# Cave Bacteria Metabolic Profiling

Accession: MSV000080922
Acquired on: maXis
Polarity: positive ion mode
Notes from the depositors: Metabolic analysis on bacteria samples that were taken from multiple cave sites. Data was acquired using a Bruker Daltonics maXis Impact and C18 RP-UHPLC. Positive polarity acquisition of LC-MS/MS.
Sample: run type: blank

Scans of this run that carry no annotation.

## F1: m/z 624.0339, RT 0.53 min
main peaks, over 10%: 540.004,622.029. other peaks, up to 10%: 393.970,455.986,475.993,477.988,558.016,624.033.

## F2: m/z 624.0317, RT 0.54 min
main peaks, over 10%: 540.005,622.029. other peaks, up to 10%: 393.970,413.974,415.970,455.985,475.991,477.986,558.014,624.031.

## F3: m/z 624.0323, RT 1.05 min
main peaks, over 10%: 540.004,622.029. other peaks, up to 10%: 393.970,455.985,475.992,477.988,558.015,624.033.

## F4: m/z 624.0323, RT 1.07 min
main peaks, over 10%: 540.005,622.029. other peaks, up to 10%: 393.970,455.987,475.992,477.989,558.014,624.030.

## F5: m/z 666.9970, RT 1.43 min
main peaks, over 10%: 455.984,540.009,602.008,622.027,623.035. other peaks, up to 10%: 165.022,168.103,182.123,187.139,216.098,217.142,235.121,269.155,288.955,378.924,390.004,435.989,483.770,497.161,526.857,607.117,622.143.

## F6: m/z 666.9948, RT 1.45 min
main peaks, over 10%: 622.028,622.167,623.027. other peaks, up to 10%: 171.114,223.108,229.152,251.140,290.929,293.082,373.184,406.133,421.171,428.916,438.312,448.112,493.154,540.002,571.045,574.460,576.964,621.761,643.307.

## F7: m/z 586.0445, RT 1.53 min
main peaks, over 10%: 168.085,245.125,266.130,289.943,294.936,329.999,354.819,362.904,393.970,456.004,479.024,513.384,558.016,569.777,586.037. other peaks, up to 10%: 126.005,141.098,234.125,249.103,256.052,354.011,407.147.

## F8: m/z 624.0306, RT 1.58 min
main peaks, over 10%: 540.005,622.029. other peaks, up to 10%: 393.970,413.975,455.985,475.992,477.988,558.014,624.031.

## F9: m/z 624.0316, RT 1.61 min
main peaks, over 10%: 540.004,622.029. other peaks, up to 10%: 393.969,455.986,475.991,477.988,558.016,624.031.

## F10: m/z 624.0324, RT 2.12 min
main peaks, over 10%: 540.005,622.029. other peaks, up to 10%: 393.970,413.976,455.986,475.992,477.987,541.007,558.015,624.032.

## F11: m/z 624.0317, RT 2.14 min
main peaks, over 10%: 540.004,622.029. other peaks, up to 10%: 393.970,415.971,455.986,475.993,477.988,558.015,624.033.

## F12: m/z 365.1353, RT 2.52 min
main peaks, over 10%: 105.033,365.136. other peaks, up to 10%: 107.087,149.024,163.143,168.106,199.101,210.138,223.093,235.082,239.128,243.113,263.104,265.195,294.189,305.250,319.199,324.208,325.212,328.190,345.218,348.312.

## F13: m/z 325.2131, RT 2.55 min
main peaks, over 10%: 111.115,131.096,137.138,168.080,170.114,181.159,209.047,323.196,325.215. other peaks, up to 10%: 108.092,116.963,119.090,125.092,127.110,149.094,161.136,163.077,173.130,181.103,191.067,228.088,285.276.

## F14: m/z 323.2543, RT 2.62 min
main peaks, over 10%: 93.069,95.086,107.088,109.101,121.102,122.100,123.119,127.110,129.090,135.117,146.102,147.119,149.134,158.200,177.169,204.011,210.192,247.241,259.254,270.247,287.272,321.241.

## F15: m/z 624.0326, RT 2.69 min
main peaks, over 10%: 540.005,622.029. other peaks, up to 10%: 327.228,331.952,393.968,413.976,415.972,455.986,475.992,477.988,558.014,624.031.

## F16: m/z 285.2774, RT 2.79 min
main peaks, over 10%: 97.063,105.069,119.085,121.063,123.116,131.083,133.101,135.081,143.083,147.115,161.130,171.120,173.133,185.129,187.112,199.141,201.128,214.162,224.158,267.206,283.207,285.275.

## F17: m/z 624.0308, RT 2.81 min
main peaks, over 10%: 540.003,622.028. other peaks, up to 10%: 393.969,455.985,475.991,477.987,558.013.

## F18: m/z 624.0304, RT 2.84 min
main peaks, over 10%: 540.004,622.029. other peaks, up to 10%: 393.969,455.986,475.992,477.987,558.014,624.031.

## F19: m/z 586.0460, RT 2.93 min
main peaks, over 10%: 167.997,249.134,286.948,287.231,301.140,305.242,325.171,391.982,393.976,455.983,475.993,558.015,562.253,586.048. other peaks, up to 10%: 186.962,205.162,209.153,289.934,302.141,321.238,413.979,424.268.

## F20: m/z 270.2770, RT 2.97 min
main peaks, over 10%: 95.087,117.070,119.085,131.086,133.102,135.080,145.104,147.110,159.117,163.112,169.101,173.132,185.133,188.119,189.124,197.131,201.162,203.140,213.127,215.142,258.196,270.276.

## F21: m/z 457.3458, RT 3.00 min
main peaks, over 10%: 110.099,151.943,175.149,181.946,184.167,201.131,219.127,233.191,253.109,273.221,290.085,301.154,309.224,323.203,324.097,347.196,352.285,353.166,359.323,376.367,398.271,457.346.

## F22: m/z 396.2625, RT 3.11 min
main peaks, over 10%: 229.158,230.163,257.188,283.130,323.197,339.193,379.259,380.265. other peaks, up to 10%: 111.078,158.993,170.991,184.985,185.014,231.163,242.165,244.181,245.184,258.189,325.178,340.195,381.241,394.349.

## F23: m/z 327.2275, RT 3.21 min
main peaks, over 10%: 95.084,96.089,129.961,138.130,146.103,150.021,173.156,190.087,284.204,312.340,325.333,327.230. other peaks, up to 10%: 129.094,132.177,145.074,179.171,229.119,238.887,246.884,257.269,282.274,309.116.

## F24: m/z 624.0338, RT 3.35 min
main peaks, over 10%: 540.005,622.029. other peaks, up to 10%: 331.954,351.957,393.971,413.975,415.973,455.986,475.994,477.989,541.008,558.015,624.031.

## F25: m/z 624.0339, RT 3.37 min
main peaks, over 10%: 540.007,622.029. other peaks, up to 10%: 331.954,393.969,413.976,415.972,455.986,475.991,477.990,541.008,558.017,624.032.

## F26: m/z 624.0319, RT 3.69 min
main peaks, over 10%: 540.005,622.028. other peaks, up to 10%: 331.954,393.969,413.976,415.970,455.987,475.992,477.988,541.006,558.016,624.033.

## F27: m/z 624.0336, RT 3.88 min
main peaks, over 10%: 540.006,622.029. other peaks, up to 10%: 331.954,393.969,413.976,455.986,475.992,477.988,541.009,558.013,624.031.

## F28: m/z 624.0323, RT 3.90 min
main peaks, over 10%: 540.006,622.030. other peaks, up to 10%: 331.953,393.971,413.976,415.971,455.987,475.993,477.989,541.006,558.014,624.033.

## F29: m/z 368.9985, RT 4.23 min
main peaks, over 10%: 100.971,191.036,206.083,212.917,221.020,225.992,247.925,267.097,267.940,270.177,271.928,285.109,287.977,289.994,297.986,303.117,305.070,308.991,317.058,321.082,349.173,355.963.

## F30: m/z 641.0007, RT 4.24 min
main peaks, over 10%: 110.072,111.038,112.090,127.980,156.104,209.971,281.016,330.000,393.983,396.410,451.866,458.005,474.854,516.312,542.044,558.034,562.009,596.711,602.018,602.130,603.027,641.009.

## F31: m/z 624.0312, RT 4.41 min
main peaks, over 10%: 540.005,622.029. other peaks, up to 10%: 393.969,455.986,475.992,477.988,558.015,624.030.

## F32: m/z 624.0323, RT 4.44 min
main peaks, over 10%: 540.005,622.029. other peaks, up to 10%: 393.970,413.975,415.969,455.987,475.992,477.988,558.014,624.032.

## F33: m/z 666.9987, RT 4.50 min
main peaks, over 10%: 477.973,539.998,601.952,602.018,622.027,623.030. other peaks, up to 10%: 171.007,174.128,195.077,203.137,209.136,250.161,267.111,330.368,341.164,357.066,388.687,427.288,453.968,537.610,622.159,657.970.

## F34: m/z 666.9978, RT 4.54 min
main peaks, over 10%: 540.007,622.026,623.035,624.025. other peaks, up to 10%: 288.956,304.905,308.184,311.911,322.175,325.186,335.045,350.955,351.877,374.868,430.957,468.056,477.973,478.002,480.850,500.811,538.256,622.135.

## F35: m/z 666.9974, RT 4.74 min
main peaks, over 10%: 622.027,623.027. other peaks, up to 10%: 156.077,300.103,303.148,316.149,372.839,396.987,455.655,478.973,484.256,490.157,508.751,522.854,541.003,558.012,582.027,602.002,619.280,622.173,648.991,659.980.

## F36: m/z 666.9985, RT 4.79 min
main peaks, over 10%: 540.000,602.017,622.026,623.025. other peaks, up to 10%: 147.992,219.027,219.103,343.300,358.216,386.026,413.974,425.720,428.892,453.290,477.982,501.434,503.198,558.031,562.003,582.027,623.150,656.003.

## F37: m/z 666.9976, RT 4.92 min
main peaks, over 10%: 540.006,622.027,623.027. other peaks, up to 10%: 125.991,166.971,285.133,291.095,357.998,415.959,456.003,465.363,477.980,500.660,520.457,558.018,560.412,575.066,585.975,602.026,622.096,633.798,657.006.

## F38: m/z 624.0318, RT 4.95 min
main peaks, over 10%: 540.005,622.029. other peaks, up to 10%: 393.969,413.976,415.971,455.987,475.992,477.987,558.014,624.032.

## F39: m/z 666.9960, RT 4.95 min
main peaks, over 10%: 540.004,622.027,623.025. other peaks, up to 10%: 108.005,204.903,231.049,241.983,269.922,290.929,351.965,352.024,393.970,398.073,405.096,455.422,475.235,477.986,479.199,557.339,558.022,602.029,624.028.

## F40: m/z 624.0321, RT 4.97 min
main peaks, over 10%: 540.004,622.029. other peaks, up to 10%: 331.953,393.970,413.976,455.986,475.991,477.987,558.015,624.032.

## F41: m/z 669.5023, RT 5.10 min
main peaks, over 10%: 477.990,539.997,582.008,622.029,623.032. other peaks, up to 10%: 85.103,136.989,168.994,207.982,264.923,305.986,323.954,415.967,445.251,520.000,536.182,559.013,602.008,622.144,623.110,624.026,624.296.

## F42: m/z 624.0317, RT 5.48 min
main peaks, over 10%: 540.004,622.029. other peaks, up to 10%: 393.969,413.975,455.985,475.993,477.988,558.014,624.031.

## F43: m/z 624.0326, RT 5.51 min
main peaks, over 10%: 540.005,622.029. other peaks, up to 10%: 393.969,455.987,475.993,477.988,558.014,624.032.

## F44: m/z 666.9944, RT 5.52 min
main peaks, over 10%: 540.004,622.031,623.041. other peaks, up to 10%: 113.979,118.996,198.134,227.995,303.127,357.208,415.155,421.159,429.172,440.716,468.253,477.979,497.072,499.268,501.082,571.862,602.019,624.035,624.093.

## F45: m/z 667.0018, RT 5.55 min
main peaks, over 10%: 186.091,211.149,215.021,327.132,337.776,372.958,416.980,426.824,451.730,455.978,467.514,477.992,506.190,510.183,539.999,558.062,602.027,622.026,622.092,622.190,623.029,624.043.

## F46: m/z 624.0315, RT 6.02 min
main peaks, over 10%: 540.005,622.029. other peaks, up to 10%: 331.953,393.969,413.977,415.971,455.986,475.992,477.988,541.008,558.014,624.031.

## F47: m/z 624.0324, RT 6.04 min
main peaks, over 10%: 540.005,622.029. other peaks, up to 10%: 393.969,415.971,455.985,475.992,477.989,558.015,624.033.

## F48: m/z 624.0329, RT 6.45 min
main peaks, over 10%: 540.004,622.029. other peaks, up to 10%: 393.970,413.975,415.973,455.985,475.992,477.988,541.009,558.014,624.032.

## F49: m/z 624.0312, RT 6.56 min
main peaks, over 10%: 540.005,622.029. other peaks, up to 10%: 331.952,393.968,415.972,455.987,475.992,477.988,558.017,624.032.

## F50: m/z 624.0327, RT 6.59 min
main peaks, over 10%: 540.005,622.029. other peaks, up to 10%: 393.970,413.975,415.971,455.986,475.992,477.988,558.015,624.031.

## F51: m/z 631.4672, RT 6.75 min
main peaks, over 10%: 325.211,327.228,328.233,335.256. other peaks, up to 10%: 142.136,288.263,289.746,297.233,301.146,307.148,321.239,327.138,328.294,329.236,331.224,331.257,332.180,333.199,335.088,335.144,351.248,429.170.

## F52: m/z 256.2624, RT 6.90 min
main peaks, over 10%: 102.092,158.157,256.262. other peaks, up to 10%: 91.049,97.102,120.085,133.104,141.065,143.084,145.097,149.094,158.983,161.133,163.143,167.075,169.096,175.155,179.107,183.122,189.131,197.099,254.242.

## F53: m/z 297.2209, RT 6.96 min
main peaks, over 10%: 124.119,128.059,131.087,137.013,142.077,151.116,156.088,157.102,171.118,173.098,187.106,201.167,209.142,224.128,226.141,227.140,227.176,239.124,239.171,246.234,281.183,297.218.

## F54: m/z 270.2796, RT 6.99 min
main peaks, over 10%: 105.070,111.081,119.086,131.082,133.102,135.083,143.086,145.101,156.096,161.131,163.116,165.127,168.098,171.076,173.094,173.129,188.122,201.128,201.162,215.145,258.194,270.278.

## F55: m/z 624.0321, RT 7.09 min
main peaks, over 10%: 540.004,622.029. other peaks, up to 10%: 331.952,393.969,413.975,415.971,455.985,475.991,477.988,558.015,624.030.

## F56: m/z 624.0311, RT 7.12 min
main peaks, over 10%: 540.004,622.029. other peaks, up to 10%: 393.969,413.976,455.985,475.992,477.988,558.015,624.032.

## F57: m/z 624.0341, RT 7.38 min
main peaks, over 10%: 540.004,622.029. other peaks, up to 10%: 393.969,413.977,415.973,455.988,475.992,477.988,558.017,624.034.

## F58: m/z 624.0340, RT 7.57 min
main peaks, over 10%: 540.006,622.029. other peaks, up to 10%: 351.960,393.970,413.974,415.971,455.987,475.993,477.988,558.016,624.030.

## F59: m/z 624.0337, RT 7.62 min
main peaks, over 10%: 540.006,622.030. other peaks, up to 10%: 331.951,351.959,393.971,413.976,415.971,455.986,475.994,477.987,541.005,558.016,624.031.

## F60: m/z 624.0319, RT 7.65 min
main peaks, over 10%: 540.005,622.029. other peaks, up to 10%: 331.953,393.971,413.975,415.971,455.987,475.995,477.988,558.016,624.034.

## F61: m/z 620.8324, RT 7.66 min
main peaks, over 10%: 331.953,351.959,393.969,413.976,415.974,455.986,475.994,477.989,540.005,541.008,558.014. other peaks, up to 10%: 247.935,269.934,289.942,290.927,291.939,333.945,353.954,395.966,457.980,478.982,559.017.

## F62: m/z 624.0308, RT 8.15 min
main peaks, over 10%: 540.004,622.028. other peaks, up to 10%: 393.970,413.976,415.971,455.987,475.992,477.988,558.015,624.031.

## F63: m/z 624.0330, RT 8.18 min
main peaks, over 10%: 540.005,622.029. other peaks, up to 10%: 331.952,393.970,413.976,415.971,455.985,475.991,477.988,541.007,558.015,624.032.
